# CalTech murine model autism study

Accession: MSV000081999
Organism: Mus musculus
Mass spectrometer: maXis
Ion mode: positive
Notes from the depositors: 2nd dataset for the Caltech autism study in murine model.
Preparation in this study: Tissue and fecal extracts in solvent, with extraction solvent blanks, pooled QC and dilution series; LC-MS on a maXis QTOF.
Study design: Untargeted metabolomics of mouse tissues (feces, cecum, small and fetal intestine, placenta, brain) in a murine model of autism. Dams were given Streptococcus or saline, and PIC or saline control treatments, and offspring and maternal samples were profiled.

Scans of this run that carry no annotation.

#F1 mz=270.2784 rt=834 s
| m/z | rel_int |
| :-: | :-: |
| 270.281 | 100 |
| 268.260 | 16 |
| 95.088 | 10 |
| 190.010 | 9 |
| 182.198 | 9 |
| 86.055 | 8 |
| 83.085 | 7 |
| 251.195 | 7 |
| 213.129 | 7 |
| 191.108 | 7 |
| 202.075 | 5 |

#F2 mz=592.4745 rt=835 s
| m/z | rel_int |
| :-: | :-: |
| 592.472 | 100 |
| 576.444 | 46 |
| 577.443 | 30 |
| 590.477 | 14 |
| 590.443 | 13 |
| 511.285 | 9 |
| 142.936 | 9 |
| 512.286 | 8 |
| 549.407 | 7 |
| 578.459 | 7 |
| 589.395 | 7 |
| 128.152 | 6 |
| 241.172 | 5 |
| 590.559 | 5 |
| 590.382 | 5 |
| 202.121 | 5 |
| 217.139 | 5 |
| 544.049 | 5 |
| 548.408 | 5 |
| 589.487 | 4 |
| 113.096 | 4 |
| 174.090 | 4 |

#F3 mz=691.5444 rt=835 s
| m/z | rel_int |
| :-: | :-: |
| 691.548 | 100 |
| 689.449 | 7 |
| 353.266 | 6 |
| 643.453 | 6 |
| 689.556 | 6 |
| 688.547 | 5 |
| 326.216 | 4 |
| 644.444 | 4 |
| 307.716 | 4 |
| 675.603 | 4 |
| 355.274 | 4 |
| 639.543 | 4 |
| 688.136 | 4 |
| 133.169 | 3 |
| 137.103 | 3 |
| 196.099 | 3 |
| 540.393 | 3 |
| 674.100 | 3 |
| 427.309 | 3 |
| 655.561 | 3 |
| 669.963 | 3 |
| 247.231 | 3 |

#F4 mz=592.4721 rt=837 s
| m/z | rel_int |
| :-: | :-: |
| 592.473 | 100 |
| 576.444 | 40 |
| 590.474 | 18 |
| 577.441 | 18 |
| 202.122 | 8 |
| 548.404 | 7 |
| 188.106 | 6 |
| 589.451 | 5 |
| 511.307 | 5 |
| 217.148 | 5 |
| 578.450 | 4 |
| 322.145 | 4 |
| 173.119 | 4 |
| 549.410 | 3 |
| 422.273 | 3 |
| 294.279 | 2 |
| 313.282 | 2 |
| 573.367 | 2 |
| 532.413 | 2 |
| 279.120 | 2 |
| 517.967 | 2 |
| 327.096 | 2 |

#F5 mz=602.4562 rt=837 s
| m/z | rel_int |
| :-: | :-: |
| 602.457 | 100 |
| 321.136 | 11 |
| 587.431 | 10 |
| 404.222 | 9 |
| 322.142 | 9 |
| 446.265 | 6 |
| 323.151 | 6 |
| 433.258 | 5 |
| 474.296 | 5 |
| 293.141 | 5 |
| 572.417 | 5 |
| 460.288 | 4 |
| 502.333 | 4 |
| 517.343 | 4 |
| 516.345 | 4 |
| 292.127 | 3 |
| 348.156 | 3 |
| 309.132 | 3 |
| 390.211 | 3 |
| 276.136 | 3 |
| 544.378 | 3 |
| 588.429 | 3 |

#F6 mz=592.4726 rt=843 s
| m/z | rel_int |
| :-: | :-: |
| 592.472 | 100 |
| 576.439 | 13 |
| 202.122 | 9 |
| 548.410 | 4 |
| 577.445 | 4 |
| 188.106 | 4 |
| 217.146 | 3 |
| 532.418 | 2 |
| 216.136 | 2 |
| 174.090 | 1 |
| 310.142 | 1 |
| 203.124 | 1 |
| 263.235 | 1 |
| 563.433 | 1 |
| 564.441 | 1 |
| 264.262 | 1 |
| 270.109 | 1 |
| 311.294 | 1 |
| 572.538 | 1 |
| 562.425 | 1 |
| 578.449 | 1 |
| 549.404 | 1 |

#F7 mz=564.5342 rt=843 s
| m/z | rel_int |
| :-: | :-: |
| 264.269 | 100 |
| 546.523 | 42 |
| 282.281 | 31 |
| 252.270 | 15 |
| 547.526 | 14 |
| 562.327 | 11 |
| 265.274 | 10 |
| 561.325 | 10 |
| 283.282 | 7 |
| 311.315 | 5 |
| 561.492 | 5 |
| 546.477 | 5 |
| 281.294 | 4 |
| 123.113 | 4 |
| 548.524 | 4 |
| 310.318 | 4 |

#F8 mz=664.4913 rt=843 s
| m/z | rel_int |
| :-: | :-: |
| 664.490 | 100 |
| 202.122 | 52 |
| 646.485 | 20 |
| 661.535 | 15 |
| 607.391 | 14 |
| 368.186 | 12 |
| 496.261 | 12 |
| 523.466 | 12 |
| 662.583 | 12 |
| 174.088 | 11 |
| 217.148 | 11 |
| 551.329 | 11 |
| 604.473 | 11 |
| 495.268 | 11 |
| 312.152 | 10 |
| 191.110 | 10 |
| 574.419 | 10 |
| 662.516 | 10 |
| 203.127 | 9 |
| 205.118 | 9 |
| 439.195 | 9 |
| 339.185 | 9 |

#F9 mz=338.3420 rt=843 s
| m/z | rel_int |
| :-: | :-: |
| 338.337 | 100 |
| 321.294 | 28 |
| 95.084 | 27 |
| 83.048 | 15 |
| 159.092 | 15 |
| 125.031 | 14 |
| 336.323 | 14 |
| 321.235 | 13 |
| 167.144 | 12 |
| 153.174 | 11 |
| 303.282 | 11 |
| 156.137 | 11 |
| 209.070 | 11 |
| 299.164 | 11 |
| 298.090 | 10 |
| 123.116 | 9 |
| 277.182 | 8 |
| 135.110 | 6 |

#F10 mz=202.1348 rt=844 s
| m/z | rel_int |
| :-: | :-: |
| 120.058 | 100 |
| 202.135 | 81 |
| 102.093 | 12 |
| 122.053 | 8 |

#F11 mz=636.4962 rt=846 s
| m/z | rel_int |
| :-: | :-: |
| 636.498 | 100 |
| 634.499 | 14 |
| 633.500 | 11 |
| 264.266 | 9 |
| 308.125 | 8 |
| 591.457 | 7 |
| 458.361 | 7 |
| 576.449 | 7 |
| 416.355 | 6 |
| 178.049 | 5 |
| 590.451 | 5 |
| 633.553 | 5 |
| 166.088 | 4 |
| 562.456 | 4 |
| 311.153 | 4 |
| 309.136 | 4 |
| 569.393 | 4 |
| 87.044 | 4 |
| 203.052 | 4 |
| 574.266 | 4 |
| 131.090 | 3 |
| 310.136 | 3 |

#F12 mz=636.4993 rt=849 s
| m/z | rel_int |
| :-: | :-: |
| 636.498 | 100 |
| 633.482 | 11 |
| 151.076 | 7 |
| 634.514 | 6 |
| 590.474 | 5 |
| 420.250 | 5 |
| 364.194 | 5 |
| 190.087 | 5 |
| 310.138 | 5 |
| 634.477 | 5 |
| 312.158 | 4 |
| 178.122 | 4 |
| 591.453 | 4 |
| 324.154 | 4 |
| 576.467 | 4 |
| 371.179 | 4 |
| 573.452 | 4 |
| 580.441 | 3 |
| 618.624 | 3 |
| 306.149 | 3 |
| 131.082 | 3 |
| 309.140 | 3 |

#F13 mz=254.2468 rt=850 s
| m/z | rel_int |
| :-: | :-: |
| 254.244 | 100 |
| 212.240 | 49 |
| 172.096 | 22 |
| 232.945 | 12 |
| 195.099 | 10 |
| 111.117 | 9 |
| 86.107 | 9 |
| 251.904 | 9 |
| 194.197 | 8 |
| 211.945 | 8 |
| 208.084 | 8 |
| 121.062 | 7 |
| 214.918 | 7 |
| 153.929 | 5 |

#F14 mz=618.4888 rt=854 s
| m/z | rel_int |
| :-: | :-: |
| 618.488 | 100 |
| 308.129 | 22 |
| 294.110 | 15 |
| 322.140 | 14 |
| 350.174 | 10 |
| 378.206 | 9 |
| 602.455 | 7 |
| 504.348 | 6 |
| 616.467 | 6 |
| 615.531 | 6 |
| 392.216 | 5 |
| 295.122 | 5 |
| 603.463 | 5 |
| 420.252 | 5 |
| 292.134 | 4 |
| 573.355 | 4 |
| 293.112 | 4 |
| 174.089 | 4 |
| 406.235 | 4 |
| 462.297 | 4 |
| 309.139 | 3 |
| 574.462 | 3 |

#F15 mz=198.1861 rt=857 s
| m/z | rel_int |
| :-: | :-: |
| 198.185 | 100 |
| 156.175 | 20 |
| 139.149 | 14 |
| 144.104 | 7 |
| 168.991 | 6 |
| 156.934 | 5 |

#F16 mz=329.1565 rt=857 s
| m/z | rel_int |
| :-: | :-: |
| 329.156 | 100 |
| 307.175 | 18 |
| 327.254 | 18 |
| 217.889 | 17 |
| 327.221 | 16 |
| 255.148 | 14 |
| 279.264 | 14 |
| 163.108 | 13 |
| 195.104 | 13 |
| 327.175 | 13 |
| 291.147 | 12 |
| 270.278 | 11 |
| 151.111 | 11 |
| 165.117 | 11 |
| 203.015 | 11 |
| 170.058 | 11 |
| 183.061 | 10 |
| 211.058 | 10 |
| 247.872 | 10 |
| 213.878 | 10 |
| 177.129 | 9 |
| 283.154 | 9 |

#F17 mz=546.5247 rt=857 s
| m/z | rel_int |
| :-: | :-: |
| 280.264 | 100 |
| 546.527 | 29 |
| 281.267 | 13 |

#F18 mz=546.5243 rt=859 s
| m/z | rel_int |
| :-: | :-: |
| 280.263 | 100 |
| 546.522 | 22 |
| 281.264 | 12 |

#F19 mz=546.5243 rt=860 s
| m/z | rel_int |
| :-: | :-: |
| 280.263 | 100 |
| 546.522 | 30 |
| 281.267 | 19 |

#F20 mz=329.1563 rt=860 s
| m/z | rel_int |
| :-: | :-: |
| 329.159 | 100 |
| 263.893 | 30 |
| 283.152 | 30 |
| 327.253 | 18 |
| 327.205 | 16 |
| 327.146 | 15 |
| 240.872 | 13 |
| 131.072 | 12 |
| 286.916 | 12 |
| 230.893 | 11 |
| 225.131 | 11 |
| 222.865 | 10 |
| 140.961 | 10 |
| 155.099 | 9 |
| 305.959 | 9 |
| 168.110 | 8 |
| 223.138 | 8 |
| 139.078 | 8 |
| 197.082 | 7 |
| 245.877 | 7 |
| 182.128 | 7 |
| 282.875 | 7 |

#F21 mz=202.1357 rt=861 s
| m/z | rel_int |
| :-: | :-: |
| 120.058 | 100 |
| 202.133 | 76 |
| 177.980 | 25 |
| 159.968 | 16 |
| 179.981 | 16 |
| 100.075 | 14 |
| 135.990 | 13 |
| 121.057 | 13 |
| 117.977 | 12 |
| 178.962 | 12 |
| 125.969 | 11 |
| 133.971 | 11 |
| 133.994 | 11 |
| 122.056 | 11 |
| 161.095 | 9 |
| 143.141 | 8 |
| 146.068 | 8 |
| 147.115 | 8 |
| 177.961 | 7 |
| 147.076 | 5 |

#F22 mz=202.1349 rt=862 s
| m/z | rel_int |
| :-: | :-: |
| 202.137 | 100 |
| 120.056 | 66 |
| 161.967 | 21 |
| 115.978 | 14 |
| 133.977 | 12 |
| 177.983 | 9 |
| 184.977 | 8 |
| 83.049 | 8 |
| 197.991 | 8 |
| 143.975 | 7 |
| 155.974 | 7 |
| 161.095 | 7 |
| 176.070 | 6 |
| 160.098 | 5 |

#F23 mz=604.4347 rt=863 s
| m/z | rel_int |
| :-: | :-: |
| 604.434 | 100 |
| 602.454 | 23 |
| 576.443 | 15 |
| 176.071 | 13 |
| 577.448 | 9 |
| 561.419 | 7 |
| 188.071 | 5 |
| 602.533 | 5 |
| 601.565 | 5 |
| 187.062 | 3 |
| 161.101 | 3 |
| 587.427 | 3 |
| 121.065 | 3 |
| 516.343 | 2 |
| 293.144 | 2 |
| 267.089 | 2 |
| 403.349 | 2 |
| 557.394 | 2 |
| 321.130 | 2 |
| 402.358 | 2 |
| 537.539 | 2 |
| 160.075 | 2 |

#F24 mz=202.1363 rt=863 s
| m/z | rel_int |
| :-: | :-: |
| 120.057 | 100 |
| 202.134 | 35 |
| 121.058 | 9 |
| 122.056 | 8 |
| 161.964 | 8 |
| 131.973 | 6 |
| 179.980 | 6 |
| 195.985 | 6 |
| 128.960 | 5 |
| 149.985 | 5 |

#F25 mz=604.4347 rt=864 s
| m/z | rel_int |
| :-: | :-: |
| 604.435 | 100 |
| 602.464 | 43 |
| 576.442 | 41 |
| 176.070 | 36 |
| 161.099 | 16 |
| 322.139 | 16 |
| 601.571 | 14 |
| 537.536 | 12 |
| 577.450 | 11 |
| 402.343 | 10 |
| 586.430 | 9 |
| 403.355 | 9 |
| 562.422 | 9 |
| 282.277 | 9 |
| 601.518 | 9 |
| 561.408 | 7 |
| 188.072 | 7 |
| 187.064 | 7 |
| 163.074 | 7 |
| 337.167 | 6 |
| 278.118 | 6 |
| 96.096 | 5 |

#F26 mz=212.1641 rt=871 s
| m/z | rel_int |
| :-: | :-: |
| 130.087 | 100 |
| 212.165 | 65 |
| 170.187 | 37 |
| 131.084 | 18 |
| 111.037 | 16 |
| 145.042 | 11 |
| 129.047 | 9 |
| 83.084 | 9 |
| 95.089 | 7 |
| 156.998 | 7 |
| 153.078 | 5 |

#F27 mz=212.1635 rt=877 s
| m/z | rel_int |
| :-: | :-: |
| 130.085 | 100 |
| 212.165 | 76 |
| 170.193 | 16 |
| 171.192 | 13 |
| 153.161 | 9 |
| 131.087 | 8 |
| 154.157 | 6 |
| 142.119 | 5 |
| 153.126 | 5 |
| 146.041 | 4 |
| 179.104 | 4 |

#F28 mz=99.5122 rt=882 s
| m/z | rel_int |
| :-: | :-: |
| 88.004 | 100 |
| 96.009 | 92 |
| 87.003 | 62 |
| 97.010 | 49 |
| 98.011 | 26 |
| 76.933 | 19 |

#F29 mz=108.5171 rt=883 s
| m/z | rel_int |
| :-: | :-: |
| 87.001 | 100 |
| 96.011 | 41 |
| 98.015 | 34 |

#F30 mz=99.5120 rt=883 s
| m/z | rel_int |
| :-: | :-: |
| 97.009 | 100 |
| 87.003 | 41 |
| 88.005 | 36 |
| 98.012 | 9 |
| 89.004 | 8 |
| 96.009 | 8 |
| 92.947 | 7 |
| 74.935 | 6 |
| 90.948 | 5 |
